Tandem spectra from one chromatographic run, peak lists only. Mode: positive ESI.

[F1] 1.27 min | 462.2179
127.051	100.0
230.075	83.1
201.121	82.5
244.091	74.4
201.085	65.0
229.153	63.5
147.077	59.0
221.110	56.5
229.124	55.0
86.097	51.8
251.104	51.6
203.097	50.8
185.091	49.8
215.135	48.7
202.081	48.0
216.100	47.1
199.069	46.8
217.081	46.5
241.080	45.7
159.077	43.7
129.105	43.5
116.074	43.4
198.084	41.7
213.087	41.6
200.137	41.4
299.133	40.7
231.096	40.6
245.077	39.4

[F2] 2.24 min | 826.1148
622.027	100.0
188.070	51.7
205.096	16.4
623.029	13.8
189.073	6.7
206.101	4.3
144.080	3.2
624.031	2.7
621.956	2.7
146.057	2.6
132.080	1.4
478.007	1.3
159.092	1.2

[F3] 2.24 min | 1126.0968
205.097	100.0
188.070	68.3
922.005	14.3
189.074	12.0
206.100	9.9
923.023	5.0
146.062	2.8
227.076	2.0
409.180	1.7
159.088	1.6
190.076	1.6
207.111	1.5
384.108	1.4
118.064	1.3
613.143	1.2
281.119	1.2
143.051	1.0
516.207	1.0
203.143	1.0

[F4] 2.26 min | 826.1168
622.028	100.0
188.070	48.3
205.096	25.6
623.031	10.4
189.073	8.1
146.060	2.8
206.099	2.4
159.090	1.4
143.114	1.1
462.101	1.1
624.038	1.0

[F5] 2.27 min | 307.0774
136.062	100.0
152.054	68.7
129.101	12.2
97.029	11.5
135.030	11.3
188.016	11.1
187.107	11.1
146.031	8.2
153.045	7.6
137.062	7.5
257.094	6.7
153.060	6.7
158.122	5.3
216.026	5.0
250.091	4.6
188.070	4.3
133.035	4.2
135.055	4.2
102.057	4.0
159.087	4.0
208.122	4.0
213.120	4.0
215.989	3.9
201.122	3.9
208.022	3.9
125.073	3.8
141.099	3.8
166.055	3.8

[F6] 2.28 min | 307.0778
152.056	100.0
136.061	85.4
129.102	21.0
135.027	11.6
164.106	7.8
188.074	7.5
187.107	7.1
86.099	6.9
153.062	6.9
155.082	6.8
188.020	5.9
158.098	5.7
84.049	5.6
137.061	5.3
120.080	4.9
150.059	4.8
107.036	4.7
110.032	4.7
223.103	4.6
270.119	4.6
97.028	4.5
197.114	4.5
206.092	4.5
272.139	4.5
85.079	4.4
181.056	4.4
125.082	4.3
180.079	4.3

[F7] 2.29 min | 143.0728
115.056	100.0
143.071	45.5
91.057	26.8
141.060	17.6
90.048	14.9
116.056	14.9
118.060	13.8
140.051	11.6
89.039	8.8
115.036	7.2
117.063	7.2
102.032	6.7
113.036	5.4
129.064	5.3
130.051	5.2

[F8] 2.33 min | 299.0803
136.062	100.0
152.057	13.0
187.105	10.5
137.063	9.2
97.027	3.2
135.032	2.7
188.110	2.4
153.036	2.2
156.075	1.9
84.082	1.7
153.053	1.7
136.029	1.7
119.036	1.7
104.054	1.6
109.054	1.6
129.103	1.5
244.092	1.5
178.104	1.5
209.083	1.5
86.120	1.4
252.099	1.4
254.118	1.4
182.106	1.3
98.033	1.3
147.083	1.3
176.070	1.3
237.063	1.3
167.116	1.3

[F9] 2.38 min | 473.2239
136.062	100.0
152.055	45.9
199.105	37.0
97.033	15.0
201.121	12.4
215.134	11.0
312.053	10.7
227.103	10.6
86.099	9.6
183.112	9.6
188.069	9.0
231.100	8.4
137.063	7.9
126.090	7.3
135.029	7.1
241.077	7.1
209.090	6.8
271.140	6.7
167.086	6.4
229.119	6.2
153.055	5.9
244.092	5.9
195.000	5.8
230.115	5.8
102.056	5.7
133.063	5.7
251.108	5.4
84.081	5.4

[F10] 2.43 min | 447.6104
136.061	100.0
152.057	42.6
201.122	20.6
199.088	15.0
332.075	14.8
217.081	14.6
187.104	12.6
215.139	12.1
86.099	11.4
137.063	10.9
143.122	10.3
229.116	9.5
243.110	9.5
216.089	9.1
188.072	9.0
159.074	8.9
189.081	8.9
185.089	8.8
130.054	7.0
129.098	6.5
181.056	6.5
240.142	6.4
197.133	6.3
427.231	6.2
245.080	6.1
227.106	6.0
316.149	6.0
314.143	5.7

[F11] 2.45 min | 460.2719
460.276	100.0
231.097	35.5
201.089	34.5
136.062	32.7
147.113	31.3
183.075	31.0
203.138	24.2
259.094	22.5
152.055	21.5
260.198	21.3
241.082	18.5
129.103	17.7
249.108	17.5
202.081	16.9
201.127	14.2
86.097	13.9
116.074	13.5
246.144	11.7
102.057	11.2
258.106	11.2
215.102	11.0
217.117	10.8
130.086	10.4
213.087	10.4
215.137	10.3
185.162	10.0
130.051	9.6
247.129	9.3

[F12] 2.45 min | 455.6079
152.057	100.0
136.062	62.6
216.088	10.5
332.076	9.4
217.080	7.9
245.077	6.6
129.104	6.1
173.087	6.1
186.086	6.0
199.064	4.8
218.146	4.7
120.078	4.7
215.104	4.4
215.137	4.3
257.126	4.1
137.065	4.0
130.048	3.9
130.087	3.9
147.079	3.8
110.068	3.8
167.081	3.7
153.045	3.6
156.076	3.6
169.097	3.4
96.086	3.3
159.114	3.3
187.108	3.3
161.058	3.1

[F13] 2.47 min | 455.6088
152.057	100.0
136.062	38.9
216.087	14.5
153.059	12.0
135.027	8.3
153.041	7.0
187.107	6.8
217.082	6.0
227.078	4.4
267.133	4.2
288.118	3.8
116.068	3.8
130.084	3.7
213.090	3.6
215.135	3.5
226.118	3.4
199.072	3.3
246.141	3.0
104.056	2.9
282.150	2.9
210.065	2.9
321.030	2.9
201.080	2.8
175.119	2.8
246.085	2.8
117.070	2.8
185.122	2.7
173.094	2.6

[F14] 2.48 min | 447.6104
136.062	100.0
152.056	75.7
216.084	28.3
143.116	13.8
201.121	11.5
258.106	8.7
332.074	8.1
187.068	7.8
229.115	7.8
132.103	7.2
257.121	6.1
137.063	5.8
171.111	5.6
153.058	5.3
244.092	5.3
230.075	5.1
201.086	5.0
189.084	4.9
129.102	4.7
147.081	4.7
156.077	4.6
328.193	4.6
183.112	4.5
173.092	4.3
141.065	4.0
243.105	4.0
217.092	3.9
116.074	3.7

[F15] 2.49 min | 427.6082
136.062	100.0
216.088	23.7
112.051	22.4
223.106	16.5
137.064	11.8
332.076	6.6
175.107	5.5
129.105	5.3
178.089	4.5
212.104	4.4
425.242	4.4
81.036	4.1
224.111	4.0
161.062	4.0
192.077	3.9
217.085	3.7
173.128	3.2
240.132	3.1
144.077	3.0
244.133	3.0
187.075	2.9
251.105	2.9
187.108	2.8
126.065	2.8
185.087	2.7
146.064	2.6
196.074	2.6
213.086	2.6

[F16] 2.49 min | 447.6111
136.061	100.0
152.058	42.9
216.091	23.0
201.122	21.6
143.119	19.4
187.071	14.5
332.071	12.2
137.065	10.7
187.106	9.8
227.107	9.4
244.088	9.3
116.070	9.0
102.058	8.7
86.098	8.6
229.118	8.5
153.059	8.4
185.093	8.4
199.095	7.9
159.074	7.7
211.108	7.5
258.151	7.5
316.111	7.2
110.074	7.0
132.103	7.0
188.069	7.0
212.088	7.0
201.087	6.8
228.136	6.6

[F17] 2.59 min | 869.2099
136.062	100.0
332.074	47.9
216.087	41.1
636.119	13.0
734.149	10.0
136.035	9.9
204.085	9.5
333.077	9.5
716.151	9.4
217.092	9.0
274.098	8.8
546.232	8.6
234.093	8.4
848.330	8.1
222.090	8.0
137.062	7.6
637.132	7.5
548.144	7.4
667.304	7.4
386.091	7.3
161.062	7.1
225.090	7.1
431.192	6.7
867.410	6.7
393.179	6.6
474.257	6.6
244.107	6.3
309.135	6.3

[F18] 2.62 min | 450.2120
243.133	100.0
171.077	75.8
189.086	52.1
237.122	50.5
102.057	49.7
300.122	29.7
229.117	28.1
279.133	27.7
116.069	26.1
161.092	26.1
231.097	24.6
197.127	24.3
143.079	24.3
261.139	22.9
244.136	21.7
136.067	21.4
187.073	20.7
132.105	20.4
187.109	20.2
201.124	17.5
228.128	14.2
318.128	13.5
201.085	13.4
129.101	13.2
431.212	13.2
183.119	12.5
240.095	12.4
213.085	11.8

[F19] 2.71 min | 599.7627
136.075	100.0
366.128	43.5
348.117	39.8
203.064	28.7
235.141	24.2
223.111	22.6
407.223	19.0
465.197	17.8
359.157	17.3
320.121	17.2
360.145	16.4
137.078	16.2
201.128	14.8
504.282	14.8
367.131	13.6
152.055	13.5
455.215	13.0
166.085	12.4
349.115	12.3
213.129	12.2
263.143	11.6
310.170	11.6
483.180	11.6
217.115	11.5
356.134	11.1
399.187	11.1
454.206	11.1
247.133	10.8

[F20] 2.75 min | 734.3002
734.307	100.0
129.103	78.1
226.118	56.7
244.127	53.0
362.135	46.6
373.170	19.3
213.087	16.8
490.232	11.6
355.159	11.2
363.138	9.9
585.244	8.2
337.149	6.7
209.092	6.3
470.223	5.9
84.081	5.9
245.134	5.8
441.199	5.7
227.118	5.6
374.173	5.5
130.105	4.9
356.165	4.9
265.081	4.7
227.069	4.5
605.257	4.4
716.302	4.4
231.094	4.3
185.084	4.1
104.054	3.8

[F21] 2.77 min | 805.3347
805.346	100.0
129.103	60.9
433.170	37.6
244.131	37.1
226.119	29.9
204.086	16.7
373.169	14.1
355.165	13.7
173.092	12.8
213.087	12.1
344.135	12.1
513.275	9.0
260.148	8.8
434.185	8.6
358.163	8.4
587.261	8.3
716.274	7.9
228.074	7.5
297.154	7.5
406.221	7.3
561.268	7.2
345.132	7.0
787.323	7.0
470.233	6.8
442.164	6.7
229.152	6.6
242.146	6.6
201.134	6.4

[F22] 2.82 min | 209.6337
162.055	100.0
84.082	60.2
134.060	34.8
144.044	27.0
130.085	24.4
110.071	19.5
175.119	17.8
129.105	16.7
158.091	15.9
116.074	12.3
124.091	11.0
163.059	10.9
129.078	9.7
116.048	8.7
173.088	8.5
112.089	8.0
95.060	7.8
143.078	7.1
122.073	6.6
207.012	6.6
111.075	6.4
171.074	6.4
198.089	6.2
133.092	5.8
194.132	5.7
98.064	5.4
167.025	5.4
147.103	5.3

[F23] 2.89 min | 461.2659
202.082	100.0
129.102	60.0
147.115	52.6
173.129	51.8
136.075	36.5
201.120	32.0
185.056	29.6
215.136	29.3
115.052	26.7
143.120	26.6
183.116	26.1
175.122	24.9
110.075	23.6
187.105	22.7
86.095	22.1
84.082	21.4
167.083	20.7
199.104	20.1
243.132	20.0
228.134	19.6
157.059	19.5
216.100	18.6
461.262	18.4
130.084	17.9
116.073	17.6
167.042	17.4
260.191	17.2
297.155	17.1

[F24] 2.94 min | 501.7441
245.075	100.0
217.080	96.5
242.147	51.6
218.112	42.1
215.135	40.6
162.054	37.0
187.108	32.8
201.085	31.8
200.101	31.1
338.081	28.0
171.114	25.2
175.118	24.5
201.120	24.2
143.115	20.6
315.125	20.2
285.148	19.4
244.095	18.7
147.110	18.4
228.133	18.3
214.118	18.1
258.139	17.9
246.075	17.5
260.198	17.0
136.078	16.6
331.204	16.1
244.127	15.4
499.300	15.1
200.140	14.9

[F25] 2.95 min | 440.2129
217.118	100.0
143.118	89.9
110.073	59.5
195.086	50.3
215.140	49.4
356.143	45.0
171.111	30.3
227.102	30.1
187.144	26.2
424.146	26.2
267.105	23.8
221.099	22.8
129.104	21.4
156.078	20.9
199.106	19.1
213.094	18.5
354.175	18.5
167.091	18.1
226.118	17.7
249.095	17.6
396.148	17.3
178.061	15.6
147.114	15.2
239.114	15.2
162.105	14.4
258.144	14.4
266.119	14.4
218.120	13.4

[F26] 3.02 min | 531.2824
136.076	100.0
265.117	34.8
182.080	26.4
531.287	26.1
175.118	16.5
293.113	13.5
239.102	12.4
129.104	11.1
229.153	9.4
213.084	9.3
102.056	8.7
187.107	8.6
216.100	8.2
215.139	8.1
193.096	7.9
288.201	7.8
86.099	7.6
165.052	7.6
226.083	7.4
110.073	7.0
266.118	6.9
158.089	6.6
244.091	6.3
202.085	6.2
350.135	6.2
201.121	6.1
159.075	5.8
183.078	5.6

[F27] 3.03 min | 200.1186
110.072	100.0
84.082	38.5
158.094	17.7
130.087	15.8
93.047	13.2
136.074	11.5
175.117	11.0
84.043	10.9
122.070	8.8
116.072	8.1
108.059	7.2
112.083	6.9
156.075	6.7
83.058	6.5
98.064	6.5
85.049	6.0
134.076	5.9
119.075	5.8
129.101	5.8
178.062	5.2
147.116	5.1
181.072	5.1
111.056	5.1
91.060	5.0
197.106	5.0
152.075	4.5
97.069	4.4
108.083	4.4

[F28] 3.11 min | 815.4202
371.191	100.0
815.417	61.2
442.229	58.9
470.261	56.0
357.177	44.1
541.294	42.5
726.382	31.1
709.361	30.9
442.266	26.8
284.193	26.6
655.339	23.7
346.172	23.0
428.210	22.7
542.293	22.7
638.301	22.4
286.135	22.1
610.321	20.1
329.171	18.8
258.109	18.7
813.431	18.7
539.244	18.1
342.126	17.9
329.155	16.5
727.392	16.3
275.129	16.2
383.195	15.4
413.156	14.9
471.263	14.5

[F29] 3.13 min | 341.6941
164.069	100.0
110.071	20.7
175.119	14.7
165.073	11.3
86.098	9.4
217.083	8.8
129.104	8.5
147.114	7.2
136.078	6.5
195.087	6.2
102.057	5.7
130.085	5.6
157.132	5.1
269.124	4.8
173.089	4.7
116.073	4.6
156.078	4.6
304.157	4.4
187.109	4.3
227.104	4.2
199.108	4.0
113.025	3.9
206.078	3.8
181.099	3.7
158.095	3.6
183.117	3.6
159.025	3.5
183.148	3.5

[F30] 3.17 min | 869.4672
869.477	100.0
568.344	15.7
358.209	13.9
325.184	13.5
244.163	12.2
626.305	11.2
470.218	9.4
302.131	8.2
431.198	8.1
130.086	7.4
598.320	7.0
229.155	7.0
336.141	6.4
245.183	6.0
529.301	6.0
579.285	6.0
399.217	5.8
430.227	5.7
622.038	5.6
245.066	5.5
217.085	5.4
343.193	5.3
386.199	5.1
414.163	5.1
470.171	5.1
593.308	5.1
263.143	5.1
286.127	4.9

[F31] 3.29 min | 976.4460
976.449	100.0
240.136	10.6
974.479	9.9
343.217	8.9
217.113	8.7
973.501	8.6
973.462	7.6
761.297	6.4
774.295	6.2
442.263	5.8
972.487	5.8
504.276	5.6
703.369	5.5
974.551	5.4
326.165	5.3
660.218	5.1
972.543	4.8
390.210	4.7
472.280	4.7
186.072	4.6
229.157	4.6
282.151	4.6
255.144	4.4
311.164	4.4
204.092	4.3
323.130	4.3
670.192	4.2
530.325	4.1

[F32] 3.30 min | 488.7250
120.081	100.0
276.132	29.5
343.207	28.0
255.144	21.0
458.234	18.4
177.101	14.5
272.170	12.2
205.096	9.5
175.118	9.1
191.117	8.6
121.084	8.5
219.112	7.5
277.135	4.7
129.066	4.4
344.211	4.3
231.109	4.2
319.175	4.0
288.081	3.7
347.171	3.6
459.237	3.5
256.145	3.4
359.113	3.3
326.180	3.1
215.137	3.0
229.117	2.7
129.102	2.7
244.091	2.6
212.140	2.6

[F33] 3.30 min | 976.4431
976.453	100.0
973.501	6.6
973.444	5.5
431.176	4.9
761.296	4.5
344.208	4.3
343.209	4.1
435.166	4.1
513.267	4.1
413.156	4.0
433.251	3.9
670.305	3.7
229.153	3.6
643.290	3.6
230.112	3.6
755.449	3.4
269.169	3.4
722.290	3.4
459.218	3.3
473.299	3.2
758.312	3.1
660.259	3.1
972.418	3.1
258.112	3.0
740.284	3.0
881.404	3.0
187.107	2.9
370.178	2.9

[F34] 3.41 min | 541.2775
187.144	100.0
215.139	31.2
129.102	12.8
187.113	8.7
201.124	8.6
229.153	8.6
480.169	8.5
200.137	7.7
229.118	7.6
275.168	7.0
258.145	6.8
175.119	6.5
244.130	6.2
188.146	6.1
331.182	5.8
157.096	5.5
171.113	5.1
226.116	5.0
143.117	5.0
86.097	4.9
539.285	4.9
228.134	4.9
278.108	4.9
215.102	4.8
388.256	4.8
173.087	4.7
147.111	4.6
458.222	4.6

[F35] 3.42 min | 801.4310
599.337	100.0
415.219	80.2
528.301	69.3
397.206	66.9
486.251	53.5
203.102	46.6
600.342	33.6
274.138	28.7
581.328	28.2
468.240	26.9
571.338	26.0
326.165	23.8
416.223	23.5
529.296	23.4
487.255	22.4
215.138	21.7
801.433	20.9
344.181	20.7
500.307	19.9
357.212	17.9
314.167	17.1
286.184	16.9
385.211	16.1
243.128	16.0
510.292	15.2
173.090	15.1
362.138	15.0
799.463	14.2

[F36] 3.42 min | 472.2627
201.123	100.0
129.102	91.2
212.102	83.3
147.113	82.4
175.117	74.1
215.138	73.0
228.134	71.1
186.087	70.0
229.153	62.1
243.133	56.9
213.086	55.0
216.095	53.7
136.076	52.9
155.116	52.2
200.141	52.1
197.128	49.5
86.097	49.3
173.129	49.3
143.116	48.1
229.119	47.0
199.177	46.6
244.165	45.6
102.056	45.2
260.196	44.7
258.111	43.2
226.120	42.5
158.090	41.1
231.093	40.9

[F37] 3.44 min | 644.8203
214.117	100.0
285.156	43.1
529.224	37.7
232.138	25.7
400.182	23.4
430.155	22.5
628.297	18.2
383.158	17.8
316.114	17.6
602.326	15.8
186.087	15.3
416.259	14.8
318.129	13.6
512.201	13.2
642.375	12.5
301.113	11.4
511.214	11.2
345.220	10.5
215.120	10.4
186.124	10.3
501.230	10.1
197.093	10.0
401.175	9.5
530.228	9.5
169.098	9.2
344.147	8.5
187.071	8.3
629.296	8.0

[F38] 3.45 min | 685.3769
200.100	100.0
683.392	92.8
538.256	81.4
243.131	77.0
425.175	71.6
555.286	71.6
471.257	69.6
229.153	68.2
328.163	60.7
668.363	56.5
244.166	55.8
327.163	54.1
442.214	49.9
327.198	49.6
187.102	49.4
443.217	47.2
556.297	46.2
458.259	45.9
362.142	42.0
403.180	42.0
440.253	42.0
215.134	40.2
385.169	39.0
203.101	38.5
568.318	37.8
539.259	37.0
201.122	35.8
231.092	35.3

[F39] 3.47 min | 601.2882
201.121	100.0
229.116	54.1
599.340	52.2
215.138	44.1
442.274	31.6
129.104	26.2
486.260	24.7
213.159	21.8
243.136	21.8
242.148	19.4
200.138	19.0
245.109	18.7
371.192	18.7
157.134	18.4
598.335	18.2
227.173	17.1
226.114	17.1
286.143	17.1
598.365	16.4
185.128	16.2
484.279	15.8
173.127	14.9
284.198	14.9
328.192	14.8
187.107	14.5
227.103	14.1
110.072	14.0
235.108	14.0

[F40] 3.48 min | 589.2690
185.128	100.0
157.133	95.5
186.131	15.9
86.096	13.9
589.273	12.5
185.164	11.7
284.194	10.2
158.135	9.4
587.373	8.9
201.123	8.8
129.102	8.7
587.333	8.3
213.160	7.8
229.119	7.6
217.117	6.8
217.083	6.8
215.138	6.6
586.356	6.4
242.145	6.1
243.131	6.1
357.171	5.5
187.109	5.5
239.174	5.2
147.110	5.1
497.215	4.9
244.166	4.8
330.155	4.7
272.161	4.4

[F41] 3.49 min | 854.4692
668.370	100.0
555.286	49.7
651.342	42.0
669.375	32.1
538.260	30.6
854.474	24.7
556.292	20.2
640.376	15.6
652.347	13.7
442.205	13.6
228.131	12.8
527.285	9.8
510.267	9.5
623.338	8.6
425.182	8.5
628.304	8.1
427.235	8.0
469.270	7.7
539.251	7.5
540.313	7.3
200.099	7.0
341.214	6.9
187.103	6.4
230.123	5.9
624.349	5.9
470.268	5.8
300.192	5.7
580.310	5.6

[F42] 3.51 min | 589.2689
157.133	100.0
185.128	92.9
158.138	15.9
86.098	15.3
186.131	15.1
185.163	12.1
587.337	10.7
284.197	9.9
215.137	9.4
243.130	8.7
587.410	8.4
201.124	8.2
213.160	6.7
229.116	6.6
187.141	6.5
239.174	6.0
228.133	5.9
217.132	5.9
586.381	5.9
187.107	5.8
589.271	5.6
357.177	5.3
147.113	5.2
497.210	5.2
143.118	4.9
358.159	4.8
229.154	4.8
186.087	4.6

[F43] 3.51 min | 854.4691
668.371	100.0
555.287	70.8
651.342	55.1
538.257	53.9
669.376	37.2
854.473	29.3
640.378	20.5
652.339	20.4
556.294	20.0
427.230	17.2
442.207	14.7
670.376	14.1
509.277	12.0
623.336	11.9
469.282	11.6
187.107	11.2
698.377	10.7
510.264	10.1
356.192	10.0
328.160	9.8
215.138	9.7
200.100	9.6
539.257	9.6
527.301	9.1
341.210	9.0
228.128	8.9
851.445	8.8
850.446	8.5

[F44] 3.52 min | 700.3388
698.373	100.0
187.107	46.1
272.160	27.8
351.201	25.6
544.273	25.4
431.180	24.6
438.232	24.3
700.345	22.9
485.280	21.3
516.270	20.3
215.143	18.9
457.229	18.0
698.303	17.4
229.151	16.8
567.271	15.7
245.077	15.1
227.105	14.8
252.133	14.6
155.082	14.6
359.198	14.5
229.116	13.5
159.110	13.2
343.157	12.6
573.251	12.5
244.093	12.2
486.260	12.1
413.165	11.9
474.222	11.9

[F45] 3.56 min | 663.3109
628.339	100.0
303.132	43.2
285.118	28.6
629.351	28.3
368.152	27.4
244.092	27.0
245.111	27.0
661.344	26.8
185.128	26.4
535.211	24.9
404.177	24.7
361.185	23.4
660.395	23.3
229.118	23.1
358.138	23.1
386.171	22.6
201.122	22.1
405.180	21.0
517.200	20.2
86.097	20.1
229.153	20.1
660.366	19.9
217.081	19.2
661.399	18.7
145.059	18.6
330.199	18.0
187.107	17.5
531.286	17.5

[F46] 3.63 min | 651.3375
651.341	100.0
228.133	18.5
201.124	17.5
243.133	15.5
649.289	15.5
215.140	15.3
342.195	14.8
316.148	14.0
293.108	13.5
120.080	13.0
263.140	12.5
357.177	12.2
86.098	12.0
649.328	11.5
535.236	11.1
412.230	10.6
429.237	10.6
358.176	10.2
229.114	10.2
411.214	10.2
185.132	9.6
606.381	9.1
227.096	8.6
371.165	8.6
258.142	8.4
429.166	8.3
265.116	8.2
560.273	8.2

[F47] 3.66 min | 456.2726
229.155	100.0
200.138	89.2
129.103	80.4
228.134	69.2
212.103	61.7
86.097	52.8
110.072	52.3
207.110	42.5
213.088	40.3
136.076	40.3
120.081	39.9
201.119	37.1
297.188	34.8
187.089	34.2
171.110	28.3
215.135	27.7
265.118	27.6
175.117	26.8
116.073	25.7
84.045	25.5
243.173	24.8
245.129	24.5
226.154	24.1
183.152	23.9
155.082	23.8
169.133	23.4
246.123	22.3
279.132	22.1

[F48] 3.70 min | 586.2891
357.211	100.0
266.124	33.5
244.094	29.0
201.122	22.9
110.072	21.8
155.083	20.1
215.138	19.4
226.117	18.3
358.214	18.3
249.098	15.9
147.113	15.8
203.101	15.3
358.164	14.3
229.147	14.2
279.133	14.2
129.101	11.7
229.116	11.4
481.245	10.7
199.145	10.4
293.112	10.1
185.132	10.1
187.108	9.7
213.126	9.3
422.210	9.2
344.149	9.2
457.238	9.0
329.179	8.8
458.228	8.6

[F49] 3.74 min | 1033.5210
435.189	100.0
599.339	77.3
1033.524	51.9
506.224	41.7
600.342	31.7
528.302	29.5
436.190	16.5
507.225	13.8
581.328	13.2
468.245	13.1
486.254	11.8
357.208	10.3
437.185	9.0
1030.552	8.8
397.209	8.3
415.225	8.2
601.341	7.3
571.342	6.7
243.132	6.6
510.292	5.9
286.170	5.7
582.332	5.1
691.345	4.9
529.314	4.8
866.467	4.7
271.132	4.7
441.237	4.5
379.214	4.5

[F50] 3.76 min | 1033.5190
435.187	100.0
599.340	81.2
1033.528	32.7
506.227	30.9
436.194	25.9
486.257	25.7
600.343	25.0
528.299	19.9
581.327	14.1
507.227	12.8
571.336	10.6
415.218	9.6
397.204	7.5
437.194	7.3
510.294	7.2
204.087	6.2
468.245	6.1
529.306	6.1
619.305	5.4
554.314	5.1
601.332	4.6
416.221	4.5
582.321	4.3
500.304	4.0
487.258	4.0
357.214	3.8
754.375	3.4
286.185	3.2

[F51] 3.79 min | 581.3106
215.138	100.0
563.284	42.9
243.132	32.6
326.169	28.1
397.205	27.3
197.127	18.5
344.179	17.3
173.094	16.4
379.195	14.9
564.284	14.8
216.143	13.8
308.160	10.9
225.122	10.2
129.103	9.7
145.098	9.6
286.173	9.2
528.300	8.7
415.217	8.1
244.136	7.9
201.122	7.7
286.140	7.6
510.292	6.5
380.196	6.3
102.056	5.9
398.210	5.8
278.148	5.1
227.106	5.1
351.197	5.0

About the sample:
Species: Mus musculus
Mass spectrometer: maXis 4G
Study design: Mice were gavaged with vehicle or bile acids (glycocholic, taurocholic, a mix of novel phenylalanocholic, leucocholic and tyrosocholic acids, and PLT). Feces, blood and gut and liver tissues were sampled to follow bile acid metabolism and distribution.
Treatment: vehicle
Extract: methanol-water (7:3)
Material: ileum
Data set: Bile acids gavage experiment
MassIVE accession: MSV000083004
